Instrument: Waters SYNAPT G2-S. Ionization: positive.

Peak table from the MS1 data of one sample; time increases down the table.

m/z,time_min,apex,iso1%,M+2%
237.020,4.58,6.8e2,-,-
447.123,4.58,6.4e2,-,-
237.060,4.58,6.3e2,-,-
1173.316,4.58,3.8e2,-,-
486.492,4.58,8.9e2,-,-
1169.300,4.58,4.5e2,-,-
1171.315,4.58,7.2e2,-,-
1024.278,4.58,7.1e2,-,-
950.269,4.59,8.8e2,-,-
1132.290,4.59,3.8e2,-,-
293.013,4.59,3.8e2,-,-
801.240,4.59,3.7e2,-,-
550.618,4.60,4.8e2,-,-
355.061,4.60,4.3e2,-,-
463.096,4.60,3.7e2,-,-
129.034,4.60,6.8e2,-,-
1172.316,4.60,5.1e2,-,-
1099.297,4.60,4.9e2,-,-
877.244,4.60,4.1e2,-,-
133.029,4.60,3.8e2,-,-
538.159,4.61,3.7e2,-,-
909.251,4.65,4.4e2,-,-
1132.296,4.65,4.0e2,-,-
163.039,4.66,4.5e2,-,-
242.280,4.66,4.2e2,-,-
1169.317,4.66,8.2e2,95,-
230.104,4.67,3.7e2,-,-
92.999,4.68,7.3e2,-,-
240.263,4.68,6.3e2,-,-
1024.287,4.69,6.9e2,-,-
951.260,4.69,5.0e2,-,-
835.236,4.69,4.7e2,-,-
308.985,4.69,3.9e2,-,-
614.162,4.69,4.0e2,-,-
538.158,4.69,3.9e2,-,-
355.061,4.69,3.8e2,-,-
1128.295,4.74,8.6e2,-,-
1169.302,4.74,4.5e2,-,-
835.225,4.76,8.2e2,-,-
119.014,4.76,5.7e2,-,-
